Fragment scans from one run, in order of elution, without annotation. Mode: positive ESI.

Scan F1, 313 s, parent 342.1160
peak_mz | 342.120 | 334.093 | 328.102 | 319.092 | 316.090 | 314.085 | 306.874 | 286.106 | 269.096 | 268.893 | 268.094 | 237.973 | 212.111 | 202.112 | 126.055
Int. | 7.5 | 10.3 | 10.3 | 6.6 | 5.4 | 7.9 | 3.9 | 33.8 | 26.6 | 4.0 | 100.0 | 4.1 | 11.7 | 3.8 | 4.5

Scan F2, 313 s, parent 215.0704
peak_mz | 213.109 | 212.105 | 211.026 | 202.082 | 190.973 | 190.131 | 184.112 | 180.029 | 162.092 | 162.063 | 152.027 | 139.029 | 131.974 | 116.004 | 98.102
Int. | 23.2 | 92.7 | 15.8 | 15.5 | 15.5 | 20.5 | 100.0 | 16.7 | 19.4 | 18.8 | 19.9 | 22.3 | 19.4 | 45.5 | 17.9

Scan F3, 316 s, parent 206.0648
peak_mz | 186.152 | 184.114 | 163.117 | 148.107
Int. | 28.9 | 100.0 | 43.1 | 26.7

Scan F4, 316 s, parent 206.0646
peak_mz | 184.109 | 163.111 | 160.114 | 160.090 | 151.116 | 148.064 | 136.985 | 134.017 | 130.899
Int. | 100.0 | 82.5 | 61.9 | 67.0 | 59.8 | 69.1 | 73.2 | 71.1 | 58.7

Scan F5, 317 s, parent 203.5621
peak_mz | 198.009 | 187.053 | 183.992 | 146.076 | 134.965 | 132.090 | 106.090
Int. | 93.9 | 100.0 | 65.9 | 72.0 | 68.3 | 92.7 | 82.9

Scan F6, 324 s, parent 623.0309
peak_mz | 623.031 | 558.016 | 541.007 | 540.005 | 477.987 | 475.994 | 457.983 | 455.987 | 415.972 | 413.978 | 393.968 | 353.955 | 351.957 | 331.952 | 291.937 | 290.927 | 289.941 | 287.945
Int. | 90.2 | 32.7 | 12.0 | 100.0 | 38.1 | 24.6 | 4.8 | 20.4 | 15.0 | 15.2 | 23.7 | 4.1 | 7.9 | 14.0 | 4.1 | 4.3 | 7.9 | 4.0

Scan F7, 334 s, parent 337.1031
peak_mz | 335.209 | 319.194 | 308.086 | 237.902 | 187.075 | 170.032
Int. | 21.9 | 29.4 | 100.0 | 27.5 | 25.3 | 21.5

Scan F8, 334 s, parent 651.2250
peak_mz | 339.115 | 338.107 | 337.105 | 336.119 | 195.095
Int. | 2.4 | 21.1 | 100.0 | 61.7 | 2.0

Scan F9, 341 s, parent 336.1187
peak_mz | 336.117 | 308.088 | 267.074 | 238.969 | 232.921 | 227.060 | 199.112 | 197.053 | 189.969 | 169.868
Int. | 100.0 | 10.1 | 5.1 | 3.3 | 4.1 | 3.5 | 3.6 | 4.5 | 3.2 | 3.3

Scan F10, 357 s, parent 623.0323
peak_mz | 623.032 | 558.016 | 541.010 | 540.005 | 477.988 | 475.992 | 457.985 | 455.986 | 415.971 | 413.977 | 393.967 | 353.957 | 351.958 | 331.952 | 329.957 | 309.948 | 289.940 | 269.936
Int. | 85.2 | 38.2 | 11.2 | 100.0 | 43.4 | 25.3 | 6.6 | 20.6 | 15.2 | 20.0 | 24.9 | 5.7 | 11.3 | 13.6 | 5.2 | 5.2 | 7.9 | 5.4

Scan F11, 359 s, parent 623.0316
peak_mz | 623.032 | 558.016 | 541.009 | 540.005 | 477.989 | 475.992 | 457.979 | 455.986 | 415.970 | 413.975 | 393.970 | 353.955 | 351.957 | 331.951 | 291.936 | 289.942 | 269.937 | 125.994
Int. | 95.5 | 39.3 | 11.0 | 100.0 | 44.0 | 23.4 | 6.8 | 22.7 | 15.2 | 18.4 | 25.4 | 5.8 | 8.7 | 10.6 | 5.4 | 7.3 | 5.6 | 5.6

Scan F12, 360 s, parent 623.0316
peak_mz | 623.031 | 558.016 | 541.010 | 540.005 | 477.988 | 475.991 | 457.980 | 455.987 | 415.970 | 413.975 | 395.966 | 393.970 | 353.954 | 351.958 | 331.953 | 289.941 | 287.945 | 269.937
Int. | 86.6 | 35.9 | 9.4 | 100.0 | 41.8 | 26.6 | 7.0 | 18.1 | 12.9 | 16.1 | 5.0 | 24.0 | 4.9 | 13.1 | 11.9 | 4.9 | 5.2 | 4.9

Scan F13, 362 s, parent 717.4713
peak_mz | 717.464 | 604.033 | 551.500 | 545.465 | 523.477 | 390.859 | 239.241 | 195.002 | 135.082
Int. | 5.5 | 5.2 | 6.5 | 7.5 | 16.8 | 5.6 | 10.0 | 100.0 | 6.0

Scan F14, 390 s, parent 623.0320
peak_mz | 623.033 | 559.019 | 558.018 | 541.006 | 540.005 | 477.988 | 475.994 | 457.982 | 455.987 | 415.970 | 413.977 | 395.967 | 393.969 | 351.960 | 331.953 | 291.937 | 289.943 | 125.995
Int. | 80.4 | 4.3 | 29.6 | 12.1 | 100.0 | 35.7 | 22.5 | 5.9 | 17.5 | 12.9 | 13.1 | 5.3 | 20.6 | 9.8 | 11.3 | 5.3 | 5.3 | 5.2

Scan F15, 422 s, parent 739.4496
peak_mz | 739.442 | 566.552 | 566.514 | 565.520 | 552.496 | 551.502 | 489.250 | 341.297 | 313.286 | 301.181 | 299.252 | 287.192 | 239.240 | 216.988 | 198.974 | 110.107 | 109.104 | 95.091
Int. | 54.0 | 6.1 | 16.9 | 62.7 | 9.9 | 30.1 | 8.3 | 9.3 | 6.6 | 6.5 | 7.0 | 7.6 | 7.2 | 9.7 | 100.0 | 5.8 | 14.5 | 8.7

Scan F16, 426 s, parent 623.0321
peak_mz | 623.031 | 559.017 | 558.016 | 541.009 | 540.006 | 477.989 | 475.994 | 457.981 | 455.987 | 415.972 | 413.973 | 393.969 | 373.963 | 353.954 | 351.959 | 331.952 | 309.952 | 289.941
Int. | 93.0 | 5.5 | 34.4 | 12.4 | 100.0 | 43.8 | 26.0 | 8.1 | 22.9 | 14.8 | 19.0 | 25.2 | 5.8 | 5.6 | 7.5 | 12.8 | 5.3 | 8.3

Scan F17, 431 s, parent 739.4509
peak_mz | 739.453 | 566.594 | 566.519 | 565.519 | 551.512 | 483.193 | 409.181 | 327.295 | 323.134 | 313.263 | 300.257 | 254.255 | 250.264 | 239.241 | 225.224 | 216.987 | 199.984 | 198.975
Int. | 38.1 | 6.3 | 32.9 | 58.3 | 20.6 | 10.1 | 9.1 | 8.1 | 6.0 | 8.2 | 6.8 | 6.1 | 6.5 | 11.3 | 10.3 | 21.4 | 9.9 | 100.0

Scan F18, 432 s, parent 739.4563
peak_mz | 739.450 | 737.448 | 567.516 | 566.518 | 565.516 | 565.468 | 552.518 | 552.496 | 551.500 | 461.225 | 313.268 | 301.211 | 239.236 | 225.216 | 216.985 | 198.975 | 137.135 | 109.106
Int. | 81.0 | 8.5 | 7.8 | 26.2 | 60.8 | 15.1 | 8.7 | 8.5 | 23.9 | 10.0 | 15.9 | 9.7 | 12.6 | 8.6 | 15.6 | 100.0 | 14.1 | 9.8

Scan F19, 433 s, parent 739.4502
peak_mz | 739.444 | 568.528 | 567.519 | 566.515 | 565.516 | 552.507 | 552.471 | 551.499 | 551.442 | 484.200 | 313.277 | 299.258 | 235.234 | 225.233 | 198.973 | 195.007 | 111.121 | 109.105
Int. | 88.4 | 7.7 | 7.4 | 35.4 | 100.0 | 14.4 | 11.4 | 7.4 | 8.4 | 9.5 | 18.7 | 10.5 | 7.1 | 7.9 | 98.2 | 6.7 | 7.0 | 8.6

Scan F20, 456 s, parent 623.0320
peak_mz | 623.032 | 558.017 | 541.010 | 540.005 | 477.989 | 475.991 | 457.982 | 455.986 | 415.972 | 413.977 | 393.969 | 373.959 | 353.956 | 351.957 | 331.950 | 290.923 | 289.942 | 287.943
Int. | 87.8 | 35.0 | 14.2 | 100.0 | 35.7 | 22.5 | 6.2 | 17.7 | 15.1 | 17.7 | 22.6 | 6.3 | 6.5 | 7.0 | 8.6 | 5.1 | 7.7 | 5.3

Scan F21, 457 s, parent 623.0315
peak_mz | 623.033 | 559.021 | 558.018 | 541.007 | 540.006 | 477.988 | 475.995 | 457.982 | 455.985 | 415.972 | 413.975 | 393.969 | 353.953 | 351.961 | 331.951 | 329.958 | 289.941 | 125.994
Int. | 82.3 | 5.4 | 34.2 | 9.1 | 100.0 | 42.1 | 23.5 | 8.8 | 18.4 | 14.6 | 15.2 | 26.9 | 6.6 | 9.8 | 11.4 | 5.4 | 7.8 | 5.4

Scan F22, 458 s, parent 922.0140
peak_mz | 922.014 | 781.499 | 677.974 | 547.267 | 525.202 | 518.342 | 491.143 | 460.930 | 394.942 | 382.269 | 285.236 | 223.056 | 197.959 | 139.989 | 111.084
Int. | 100.0 | 10.8 | 5.8 | 5.5 | 6.0 | 5.6 | 7.2 | 6.8 | 5.7 | 5.1 | 5.9 | 5.5 | 6.5 | 5.8 | 6.3

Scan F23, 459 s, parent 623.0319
peak_mz | 623.032 | 558.014 | 541.009 | 540.006 | 477.989 | 475.993 | 457.983 | 455.985 | 415.974 | 413.975 | 393.969 | 353.955 | 351.958 | 331.954 | 289.942 | 287.946 | 269.936 | 204.974
Int. | 76.8 | 32.9 | 11.1 | 100.0 | 36.1 | 20.3 | 7.0 | 21.5 | 14.5 | 16.9 | 23.4 | 6.5 | 8.1 | 14.5 | 6.7 | 6.1 | 7.0 | 5.0

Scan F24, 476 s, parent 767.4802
peak_mz | 767.478 | 765.617 | 594.549 | 593.541 | 581.533 | 383.316 | 313.269 | 300.310 | 267.271 | 259.906 | 236.227 | 216.985 | 198.976 | 196.186 | 165.161 | 137.133 | 111.120 | 97.087
Int. | 38.3 | 6.1 | 10.1 | 27.4 | 7.3 | 6.3 | 9.0 | 6.9 | 7.0 | 6.8 | 7.3 | 15.2 | 100.0 | 8.6 | 6.1 | 6.4 | 7.1 | 10.2

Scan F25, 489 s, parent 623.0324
peak_mz | 623.033 | 558.016 | 541.009 | 540.007 | 478.989 | 477.989 | 475.995 | 457.979 | 455.988 | 415.972 | 413.976 | 393.970 | 373.962 | 351.961 | 331.951 | 329.955 | 290.928 | 289.943
Int. | 82.1 | 36.0 | 11.9 | 100.0 | 6.6 | 41.3 | 24.2 | 7.0 | 18.3 | 14.2 | 14.4 | 26.7 | 5.6 | 13.1 | 15.3 | 5.6 | 7.2 | 9.2

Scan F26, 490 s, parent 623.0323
peak_mz | 623.032 | 559.020 | 558.016 | 541.012 | 540.006 | 477.990 | 475.993 | 457.985 | 455.985 | 415.974 | 413.977 | 395.968 | 393.970 | 373.964 | 353.952 | 351.960 | 331.951 | 290.927
Int. | 85.1 | 5.9 | 33.4 | 12.9 | 100.0 | 46.7 | 27.3 | 8.7 | 17.9 | 17.0 | 17.0 | 7.1 | 27.8 | 6.3 | 8.6 | 13.4 | 14.2 | 6.9

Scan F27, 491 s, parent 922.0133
peak_mz | 922.013 | 781.507 | 767.476 | 754.465 | 754.356 | 753.639 | 753.459 | 629.096 | 593.575 | 551.505 | 369.186 | 325.115 | 198.977
Int. | 100.0 | 7.6 | 7.4 | 13.5 | 4.7 | 5.0 | 14.7 | 4.8 | 4.8 | 8.0 | 5.0 | 4.9 | 16.5

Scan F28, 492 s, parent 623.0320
peak_mz | 623.031 | 558.016 | 541.013 | 540.005 | 478.987 | 477.988 | 475.992 | 457.983 | 455.987 | 415.969 | 413.977 | 395.963 | 393.970 | 373.961 | 351.956 | 331.952 | 289.943 | 287.947
Int. | 82.4 | 36.7 | 10.7 | 100.0 | 5.1 | 42.1 | 22.3 | 10.2 | 21.7 | 12.6 | 14.3 | 5.2 | 21.5 | 5.4 | 9.5 | 13.7 | 10.2 | 5.8

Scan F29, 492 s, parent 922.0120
peak_mz | 922.011 | 783.500 | 781.511 | 767.488 | 754.474 | 753.471 | 753.430 | 552.476 | 551.512 | 551.450 | 537.485 | 430.980 | 421.212 | 238.977 | 198.974 | 193.195 | 153.050 | 109.108
Int. | 100.0 | 4.2 | 7.1 | 5.4 | 5.1 | 7.4 | 7.2 | 5.2 | 9.6 | 7.3 | 6.2 | 5.7 | 6.7 | 4.8 | 10.8 | 5.5 | 4.8 | 6.0

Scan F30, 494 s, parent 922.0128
peak_mz | 922.010 | 790.993 | 781.482 | 753.474 | 552.499 | 551.509 | 550.161 | 449.213 | 428.008 | 209.080 | 198.972 | 137.134
Int. | 100.0 | 4.7 | 4.2 | 9.7 | 4.1 | 12.7 | 4.4 | 4.1 | 4.2 | 4.2 | 7.7 | 5.2

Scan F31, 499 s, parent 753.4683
peak_mz | 753.467 | 580.538 | 579.538 | 566.528 | 565.518 | 537.508 | 537.480 | 511.235 | 497.229 | 475.259 | 341.298 | 341.256 | 239.239 | 198.974 | 162.140 | 152.153 | 109.105 | 95.081
Int. | 44.5 | 22.4 | 50.2 | 11.8 | 35.7 | 15.0 | 14.1 | 7.9 | 7.5 | 8.1 | 9.1 | 10.1 | 11.2 | 100.0 | 8.1 | 7.8 | 25.5 | 7.3

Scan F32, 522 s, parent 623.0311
peak_mz | 623.032 | 558.016 | 541.004 | 540.004 | 477.987 | 475.991 | 457.984 | 455.985 | 415.973 | 413.975 | 393.969 | 373.961 | 351.956 | 331.952 | 311.944 | 291.938 | 289.940 | 269.937
Int. | 79.4 | 33.9 | 10.1 | 100.0 | 34.6 | 23.0 | 5.3 | 24.7 | 18.1 | 16.6 | 23.8 | 5.9 | 8.6 | 14.6 | 6.2 | 6.4 | 7.7 | 5.3

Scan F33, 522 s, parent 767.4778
peak_mz | 594.557 | 593.548 | 551.506 | 538.485 | 537.487 | 537.408 | 511.242 | 313.272 | 301.209 | 299.248 | 284.964 | 223.097 | 216.982 | 199.975 | 198.976 | 194.999 | 123.117 | 109.107
Int. | 22.0 | 28.6 | 50.6 | 10.0 | 22.3 | 7.8 | 8.8 | 9.3 | 9.1 | 9.2 | 8.0 | 7.6 | 15.0 | 11.2 | 100.0 | 8.2 | 8.4 | 22.5

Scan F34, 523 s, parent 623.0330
peak_mz | 623.031 | 558.015 | 541.008 | 540.005 | 477.987 | 475.993 | 457.979 | 455.984 | 415.972 | 413.975 | 393.969 | 353.951 | 351.959 | 331.952 | 329.954 | 290.927 | 289.941 | 269.936
Int. | 71.8 | 31.4 | 9.1 | 100.0 | 37.2 | 24.7 | 6.4 | 18.0 | 13.6 | 13.4 | 24.2 | 9.9 | 8.5 | 13.8 | 5.5 | 5.0 | 7.9 | 5.2

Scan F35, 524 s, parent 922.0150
peak_mz | 922.010 | 842.347 | 754.468 | 753.469 | 551.506 | 541.108 | 537.482 | 523.063 | 489.292 | 356.373 | 355.051 | 265.219 | 252.139 | 216.981 | 215.103 | 198.970 | 195.001 | 140.074
Int. | 100.0 | 4.5 | 20.3 | 30.3 | 11.0 | 4.9 | 6.3 | 4.8 | 5.0 | 4.5 | 4.9 | 4.7 | 4.6 | 4.6 | 4.6 | 32.3 | 9.7 | 4.5

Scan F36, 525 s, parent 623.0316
peak_mz | 623.031 | 558.015 | 541.007 | 540.005 | 477.988 | 475.993 | 457.981 | 455.986 | 415.971 | 413.975 | 395.965 | 393.970 | 373.959 | 353.952 | 351.961 | 333.946 | 331.954 | 289.943
Int. | 82.9 | 32.5 | 13.1 | 100.0 | 39.8 | 22.8 | 7.3 | 24.7 | 14.5 | 18.8 | 6.6 | 24.9 | 6.2 | 6.6 | 12.9 | 7.0 | 12.6 | 9.8

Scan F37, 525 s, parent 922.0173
peak_mz | 922.016 | 767.499 | 755.468 | 754.467 | 753.478 | 551.520 | 551.497 | 538.483 | 537.487 | 512.931 | 331.214 | 301.202 | 216.982 | 198.977 | 198.932 | 195.005 | 137.058 | 125.132
Int. | 100.0 | 5.6 | 9.5 | 18.9 | 27.5 | 11.8 | 10.0 | 8.1 | 7.2 | 5.6 | 5.8 | 7.7 | 14.1 | 20.8 | 6.7 | 5.9 | 5.9 | 8.7

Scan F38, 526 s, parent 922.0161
peak_mz | 922.010 | 755.376 | 754.469 | 753.462 | 565.528 | 552.490 | 551.510 | 537.494 | 409.147 | 274.275 | 261.213 | 198.976 | 197.999 | 195.002 | 165.053 | 110.075 | 95.086 | 95.072
Int. | 100.0 | 7.3 | 15.5 | 38.7 | 6.0 | 6.5 | 21.8 | 9.7 | 6.9 | 5.8 | 7.2 | 16.8 | 5.8 | 18.2 | 6.8 | 6.5 | 8.7 | 6.8

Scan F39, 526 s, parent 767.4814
peak_mz | 767.475 | 595.547 | 594.547 | 593.548 | 580.533 | 579.540 | 553.524 | 552.505 | 551.505 | 538.481 | 537.487 | 342.295 | 327.286 | 313.267 | 299.255 | 239.237 | 237.106 | 198.974
Int. | 69.5 | 8.8 | 20.9 | 49.0 | 7.4 | 17.5 | 5.6 | 21.2 | 69.2 | 14.0 | 39.4 | 5.8 | 12.1 | 12.3 | 12.3 | 12.2 | 7.3 | 100.0

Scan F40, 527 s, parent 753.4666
peak_mz | 753.467 | 580.539 | 579.534 | 566.516 | 565.521 | 538.484 | 537.489 | 511.233 | 341.298 | 313.274 | 300.263 | 299.259 | 287.195 | 199.972 | 198.974 | 123.112 | 109.108 | 95.077
Int. | 37.1 | 15.9 | 34.6 | 11.6 | 26.3 | 13.5 | 53.7 | 6.5 | 6.5 | 18.2 | 6.1 | 6.2 | 6.7 | 9.5 | 100.0 | 6.7 | 13.2 | 6.1

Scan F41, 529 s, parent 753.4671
peak_mz | 753.466 | 581.529 | 580.543 | 579.526 | 566.517 | 565.513 | 539.515 | 538.487 | 537.482 | 437.207 | 301.212 | 299.258 | 240.239 | 239.237 | 216.984 | 207.104 | 199.972 | 198.975
Int. | 66.5 | 8.5 | 23.0 | 57.6 | 12.8 | 24.7 | 7.2 | 14.6 | 65.1 | 6.8 | 11.8 | 8.2 | 6.4 | 9.8 | 6.7 | 9.3 | 7.1 | 100.0

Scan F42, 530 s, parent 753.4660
peak_mz | 753.466 | 580.538 | 579.544 | 579.510 | 566.522 | 565.519 | 565.476 | 538.486 | 537.488 | 497.218 | 475.240 | 313.274 | 300.255 | 299.258 | 216.984 | 198.973 | 109.098 | 96.094
Int. | 65.8 | 26.7 | 34.2 | 14.9 | 13.9 | 27.9 | 7.9 | 24.5 | 48.9 | 12.2 | 8.7 | 12.0 | 8.9 | 7.8 | 16.3 | 100.0 | 12.7 | 8.8

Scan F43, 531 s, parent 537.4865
peak_mz | 537.486 | 499.272 | 421.230 | 383.181 | 366.166 | 365.165 | 327.115 | 311.109 | 310.106 | 309.104 | 282.280 | 281.298 | 271.051 | 254.047 | 253.040 | 147.117 | 109.105 | 95.091
Int. | 11.9 | 8.7 | 9.0 | 4.2 | 17.1 | 81.9 | 8.4 | 3.5 | 17.0 | 100.0 | 8.1 | 3.2 | 8.4 | 10.1 | 94.8 | 7.1 | 6.2 | 3.4

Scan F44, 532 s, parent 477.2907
peak_mz | 367.170 | 366.169 | 365.165 | 327.113 | 310.103 | 309.104 | 272.054 | 271.052 | 255.051 | 254.046 | 254.005 | 253.041 | 252.991 | 177.010 | 161.135 | 147.117
Int. | 2.0 | 5.5 | 18.6 | 4.0 | 10.5 | 56.1 | 3.4 | 9.3 | 2.2 | 11.3 | 2.2 | 100.0 | 2.3 | 2.1 | 2.3 | 12.1

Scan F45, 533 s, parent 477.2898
peak_mz | 475.250 | 365.170 | 355.068 | 327.116 | 322.816 | 310.103 | 309.102 | 271.049 | 254.052 | 254.028 | 253.040 | 251.044 | 217.191 | 161.127 | 123.120
Int. | 5.3 | 17.5 | 5.2 | 7.2 | 5.9 | 14.1 | 50.4 | 20.2 | 7.5 | 10.7 | 100.0 | 5.8 | 6.5 | 6.5 | 5.3

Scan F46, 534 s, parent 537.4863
peak_mz | 537.487 | 421.228 | 366.166 | 365.166 | 310.108 | 309.106 | 299.303 | 283.279 | 282.275 | 271.052 | 254.045 | 253.043 | 239.236 | 225.214 | 123.119 | 109.105 | 97.107 | 95.091
Int. | 58.9 | 13.9 | 26.3 | 100.0 | 32.5 | 98.4 | 10.0 | 15.7 | 61.9 | 28.1 | 16.2 | 87.3 | 24.3 | 13.8 | 12.1 | 31.3 | 10.7 | 48.9

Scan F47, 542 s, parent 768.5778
peak_mz | 593.554 | 579.527 | 552.504 | 551.501 | 538.478 | 537.488 | 511.236 | 341.295 | 313.275 | 239.240 | 216.984 | 198.977 | 194.996 | 155.011 | 137.126 | 125.063 | 123.122 | 109.100
Int. | 13.1 | 25.7 | 26.8 | 75.8 | 13.3 | 45.7 | 16.0 | 10.2 | 15.1 | 7.3 | 19.8 | 100.0 | 12.4 | 8.3 | 9.9 | 8.3 | 12.0 | 7.7

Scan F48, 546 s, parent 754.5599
peak_mz | 580.537 | 579.535 | 566.524 | 565.521 | 538.490 | 537.484 | 497.233 | 341.300 | 313.264 | 299.251 | 248.105 | 239.235 | 216.984 | 198.974 | 195.004 | 176.993 | 137.139 | 109.106
Int. | 24.2 | 23.7 | 15.2 | 28.1 | 25.3 | 61.1 | 6.7 | 6.0 | 6.9 | 10.9 | 6.6 | 8.9 | 27.7 | 100.0 | 18.8 | 7.9 | 8.7 | 13.8

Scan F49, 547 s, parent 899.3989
peak_mz | 754.467 | 753.481 | 732.478 | 731.485 | 593.550 | 559.464 | 538.477 | 537.489 | 475.245 | 433.242 | 361.276 | 275.247 | 239.228 | 198.969 | 196.002 | 195.003 | 194.966 | 123.043
Int. | 4.4 | 12.2 | 4.1 | 11.9 | 4.8 | 4.0 | 5.6 | 9.6 | 3.6 | 3.1 | 4.1 | 2.8 | 4.9 | 5.5 | 4.2 | 100.0 | 3.1 | 2.9

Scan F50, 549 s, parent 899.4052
peak_mz | 754.474 | 753.470 | 733.487 | 732.503 | 732.464 | 731.485 | 559.462 | 538.496 | 537.490 | 489.281 | 318.900 | 300.911 | 239.230 | 196.005 | 195.003
Int. | 3.2 | 2.6 | 2.6 | 3.6 | 3.2 | 19.7 | 2.1 | 2.0 | 13.4 | 2.1 | 2.1 | 2.3 | 2.5 | 3.8 | 100.0

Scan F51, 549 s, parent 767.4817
peak_mz | 767.482 | 595.548 | 594.558 | 593.549 | 580.546 | 579.535 | 552.510 | 551.501 | 537.488 | 489.247 | 313.270 | 301.213 | 216.984 | 199.975 | 198.975 | 111.120 | 109.103 | 95.091
Int. | 50.9 | 5.1 | 11.7 | 16.4 | 5.4 | 14.3 | 24.5 | 63.8 | 24.7 | 6.7 | 10.6 | 5.0 | 13.7 | 14.1 | 100.0 | 7.8 | 5.0 | 12.9

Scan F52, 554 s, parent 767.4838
peak_mz | 767.476 | 594.555 | 593.546 | 579.536 | 552.503 | 551.503 | 538.494 | 537.487 | 511.254 | 437.195 | 314.274 | 313.271 | 285.239 | 239.243 | 225.221 | 216.985 | 198.974 | 95.090
Int. | 83.6 | 28.1 | 18.2 | 9.2 | 26.3 | 87.0 | 15.4 | 31.5 | 12.4 | 9.9 | 10.4 | 10.9 | 10.6 | 11.2 | 10.0 | 16.2 | 100.0 | 15.3

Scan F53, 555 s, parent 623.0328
peak_mz | 623.033 | 558.016 | 541.007 | 540.006 | 478.986 | 477.989 | 475.993 | 457.979 | 455.986 | 415.968 | 413.976 | 395.960 | 393.967 | 351.959 | 331.952 | 290.923 | 289.940 | 287.949
Int. | 95.5 | 39.7 | 13.1 | 100.0 | 5.8 | 41.0 | 20.9 | 9.3 | 26.6 | 14.0 | 17.4 | 6.0 | 24.8 | 6.5 | 14.2 | 6.1 | 9.2 | 5.5

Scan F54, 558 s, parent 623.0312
peak_mz | 623.031 | 558.015 | 541.005 | 540.004 | 477.988 | 475.988 | 457.979 | 455.990 | 415.971 | 413.975 | 393.968 | 373.958 | 353.953 | 351.956 | 331.954 | 291.935 | 289.942 | 287.941
Int. | 99.3 | 35.3 | 13.8 | 100.0 | 44.5 | 27.8 | 8.3 | 20.5 | 16.8 | 13.1 | 29.4 | 6.9 | 6.9 | 9.6 | 15.5 | 6.1 | 8.2 | 7.2

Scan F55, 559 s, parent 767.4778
peak_mz | 767.483 | 594.548 | 593.550 | 579.541 | 552.509 | 551.501 | 538.488 | 537.484 | 511.237 | 497.213 | 327.287 | 313.267 | 301.213 | 299.250 | 216.980 | 198.975 | 195.002 | 123.122
Int. | 60.7 | 9.1 | 18.1 | 14.4 | 27.6 | 59.3 | 6.2 | 31.6 | 6.7 | 7.2 | 7.9 | 10.9 | 10.3 | 7.1 | 13.3 | 100.0 | 7.1 | 9.5

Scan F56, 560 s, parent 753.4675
peak_mz | 753.458 | 679.432 | 580.521 | 579.529 | 566.518 | 565.519 | 538.493 | 537.485 | 313.279 | 301.205 | 300.259 | 299.256 | 239.235 | 216.986 | 199.979 | 198.973 | 176.992 | 123.122
Int. | 58.2 | 8.6 | 20.9 | 41.4 | 15.6 | 38.3 | 24.4 | 86.6 | 11.1 | 13.4 | 10.0 | 25.6 | 8.3 | 17.0 | 12.8 | 100.0 | 12.5 | 10.8

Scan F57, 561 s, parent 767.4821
peak_mz | 767.484 | 594.538 | 593.555 | 580.533 | 579.527 | 553.512 | 552.501 | 551.504 | 537.481 | 438.205 | 327.284 | 313.273 | 239.238 | 216.979 | 199.983 | 198.975 | 176.992 | 123.118
Int. | 85.4 | 10.9 | 15.5 | 9.4 | 14.7 | 7.9 | 19.9 | 82.9 | 19.4 | 9.7 | 10.5 | 16.5 | 9.1 | 12.4 | 13.1 | 100.0 | 11.1 | 9.9

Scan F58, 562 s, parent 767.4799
peak_mz | 767.476 | 749.478 | 594.546 | 593.548 | 579.531 | 552.500 | 551.502 | 538.490 | 537.485 | 341.305 | 313.272 | 302.975 | 299.255 | 239.242 | 216.986 | 211.207 | 198.975 | 95.090
Int. | 60.5 | 6.1 | 11.4 | 20.5 | 15.9 | 14.5 | 45.8 | 7.8 | 20.2 | 8.8 | 7.6 | 4.7 | 7.3 | 5.2 | 16.4 | 4.6 | 100.0 | 13.4

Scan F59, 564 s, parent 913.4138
peak_mz | 768.503 | 767.476 | 746.500 | 745.497 | 575.485 | 573.481 | 552.530 | 552.501 | 551.506 | 538.490 | 537.483 | 316.903 | 277.125 | 208.128 | 198.973 | 197.008 | 196.011 | 195.002
Int. | 3.9 | 8.2 | 14.8 | 12.0 | 2.8 | 4.4 | 4.6 | 4.6 | 13.7 | 6.1 | 4.9 | 2.8 | 3.7 | 4.8 | 5.4 | 2.8 | 2.9 | 100.0

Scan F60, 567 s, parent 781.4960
peak_mz | 779.515 | 593.557 | 566.522 | 565.514 | 552.514 | 551.502 | 475.237 | 367.210 | 348.025 | 342.305 | 341.306 | 299.253 | 198.976 | 198.946 | 195.097 | 125.086 | 123.115 | 109.101
Int. | 7.4 | 8.5 | 24.9 | 54.9 | 14.2 | 33.6 | 7.8 | 7.5 | 6.8 | 7.8 | 10.6 | 21.6 | 100.0 | 6.9 | 8.3 | 6.8 | 9.1 | 12.2

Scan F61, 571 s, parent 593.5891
peak_mz | 591.355 | 407.198 | 328.342 | 327.334 | 311.312 | 311.258 | 310.307 | 309.321 | 249.099 | 239.243 | 124.077 | 111.120
Int. | 3.0 | 3.3 | 12.8 | 15.8 | 15.8 | 3.1 | 100.0 | 15.6 | 2.0 | 2.1 | 2.9 | 2.4

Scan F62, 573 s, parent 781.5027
peak_mz | 781.495 | 779.489 | 764.493 | 593.546 | 566.525 | 565.514 | 552.520 | 551.503 | 437.217 | 356.068 | 313.259 | 246.981 | 216.988 | 198.974 | 177.088 | 126.089 | 123.045 | 95.087
Int. | 68.3 | 7.5 | 7.4 | 14.9 | 32.6 | 50.1 | 14.5 | 58.0 | 7.5 | 7.8 | 10.4 | 7.6 | 17.9 | 100.0 | 8.8 | 9.2 | 8.5 | 7.4

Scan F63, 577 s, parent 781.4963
peak_mz | 781.497 | 566.517 | 565.517 | 552.502 | 551.495 | 541.212 | 425.175 | 314.273 | 299.253 | 279.122 | 253.144 | 246.947 | 239.237 | 216.983 | 209.112 | 198.976 | 193.027 | 109.032
Int. | 64.2 | 23.7 | 43.4 | 10.3 | 34.2 | 5.9 | 6.1 | 6.5 | 13.8 | 6.0 | 7.0 | 8.1 | 6.9 | 13.9 | 6.5 | 100.0 | 6.1 | 7.0

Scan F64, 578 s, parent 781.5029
peak_mz | 593.545 | 566.523 | 565.514 | 565.433 | 552.516 | 551.502 | 484.204 | 423.192 | 329.234 | 327.286 | 313.284 | 302.981 | 235.060 | 216.989 | 198.974 | 124.119 | 123.122 | 95.089
Int. | 12.3 | 16.6 | 50.2 | 6.9 | 15.0 | 17.0 | 7.3 | 7.3 | 9.4 | 6.1 | 10.1 | 6.0 | 6.5 | 6.7 | 100.0 | 6.8 | 15.2 | 6.9

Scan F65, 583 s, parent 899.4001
peak_mz | 754.483 | 753.468 | 733.501 | 732.489 | 731.482 | 559.461 | 538.487 | 537.492 | 537.188 | 496.367 | 316.899 | 265.139 | 223.107 | 198.973 | 197.006 | 196.008 | 195.003 | 123.046
Int. | 8.5 | 6.5 | 4.9 | 12.3 | 17.3 | 5.9 | 9.3 | 9.8 | 3.6 | 3.5 | 3.3 | 4.1 | 3.3 | 7.6 | 3.8 | 12.4 | 100.0 | 3.5

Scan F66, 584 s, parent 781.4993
peak_mz | 781.496 | 594.555 | 567.516 | 566.526 | 565.517 | 551.501 | 341.303 | 341.254 | 328.299 | 313.279 | 299.251 | 284.966 | 246.957 | 216.988 | 199.982 | 198.974 | 181.064 | 165.159
Int. | 74.8 | 8.0 | 6.1 | 24.3 | 59.4 | 20.6 | 5.7 | 9.7 | 6.0 | 7.4 | 6.4 | 7.4 | 7.0 | 15.0 | 6.5 | 100.0 | 8.2 | 5.6

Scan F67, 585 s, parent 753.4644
peak_mz | 753.465 | 580.548 | 579.536 | 566.516 | 565.517 | 538.487 | 537.487 | 497.233 | 423.190 | 314.268 | 301.213 | 299.264 | 287.195 | 237.103 | 216.984 | 199.969 | 198.974 | 95.093
Int. | 53.6 | 4.1 | 13.8 | 13.7 | 20.1 | 14.5 | 59.1 | 4.1 | 8.6 | 5.0 | 4.3 | 4.2 | 4.7 | 4.3 | 13.7 | 4.3 | 100.0 | 8.3

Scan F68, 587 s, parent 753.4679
peak_mz | 753.466 | 580.522 | 579.536 | 566.513 | 565.515 | 538.491 | 537.485 | 497.217 | 475.234 | 437.196 | 401.209 | 313.273 | 299.254 | 216.983 | 199.978 | 198.974 | 109.106 | 95.090
Int. | 46.7 | 8.4 | 15.7 | 7.2 | 20.1 | 13.1 | 46.0 | 5.5 | 5.0 | 4.3 | 4.6 | 11.7 | 10.6 | 16.7 | 5.8 | 100.0 | 3.9 | 6.1

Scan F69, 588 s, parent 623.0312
peak_mz | 623.031 | 558.015 | 541.011 | 540.006 | 478.978 | 477.990 | 475.993 | 455.988 | 415.968 | 413.973 | 393.971 | 391.973 | 353.955 | 351.957 | 331.951 | 329.956 | 289.943 | 269.937
Int. | 77.4 | 43.1 | 14.6 | 100.0 | 7.4 | 41.4 | 19.8 | 15.6 | 9.2 | 22.4 | 24.4 | 9.5 | 14.7 | 10.1 | 12.4 | 8.7 | 9.2 | 7.3

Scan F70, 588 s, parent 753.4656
peak_mz | 753.468 | 580.555 | 579.526 | 566.529 | 565.519 | 551.493 | 538.490 | 537.485 | 497.231 | 475.239 | 341.305 | 313.274 | 299.260 | 239.234 | 216.979 | 199.975 | 198.975 | 151.149
Int. | 73.6 | 6.1 | 8.2 | 12.8 | 30.9 | 6.4 | 14.7 | 49.7 | 6.0 | 6.2 | 9.6 | 8.4 | 10.2 | 8.0 | 7.2 | 7.7 | 100.0 | 6.1

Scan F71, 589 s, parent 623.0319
peak_mz | 623.034 | 558.015 | 541.007 | 540.007 | 477.989 | 475.995 | 457.977 | 455.984 | 415.966 | 414.958 | 413.980 | 393.968 | 352.945 | 351.962 | 331.951 | 291.933 | 290.928 | 287.946
Int. | 100.0 | 38.7 | 11.5 | 97.4 | 53.0 | 24.8 | 10.9 | 22.1 | 16.9 | 7.1 | 14.0 | 27.6 | 10.4 | 14.7 | 13.9 | 8.7 | 7.2 | 9.0

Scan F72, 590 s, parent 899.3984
peak_mz | 754.505 | 754.458 | 753.473 | 732.490 | 731.487 | 559.471 | 538.497 | 537.482 | 481.100 | 475.226 | 333.107 | 316.911 | 298.895 | 198.971 | 195.996 | 195.004 | 153.053 | 125.086
Int. | 5.2 | 4.7 | 6.9 | 4.6 | 14.0 | 3.4 | 5.6 | 10.1 | 2.8 | 3.0 | 3.3 | 3.6 | 3.5 | 6.0 | 3.4 | 100.0 | 2.9 | 3.0

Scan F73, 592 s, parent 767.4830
peak_mz | 767.480 | 694.461 | 593.548 | 579.532 | 552.503 | 551.501 | 537.485 | 511.245 | 489.262 | 313.274 | 302.994 | 239.236 | 216.987 | 199.974 | 198.974 | 176.993 | 109.106 | 95.090
Int. | 46.6 | 4.5 | 7.7 | 3.6 | 7.3 | 23.5 | 7.7 | 5.8 | 6.5 | 8.7 | 3.3 | 8.5 | 11.7 | 4.1 | 100.0 | 6.8 | 8.8 | 4.9

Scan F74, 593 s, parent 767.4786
peak_mz | 767.478 | 594.552 | 593.553 | 579.532 | 552.506 | 551.501 | 537.484 | 511.234 | 489.254 | 367.171 | 313.271 | 301.211 | 216.988 | 200.956 | 199.976 | 198.974 | 123.123 | 111.119
Int. | 56.2 | 6.6 | 4.0 | 7.0 | 14.1 | 42.7 | 11.2 | 5.3 | 4.8 | 4.0 | 10.3 | 3.2 | 15.1 | 4.2 | 3.5 | 100.0 | 6.4 | 4.9

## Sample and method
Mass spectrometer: maXis
Sample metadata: run type: pooled QC
Project: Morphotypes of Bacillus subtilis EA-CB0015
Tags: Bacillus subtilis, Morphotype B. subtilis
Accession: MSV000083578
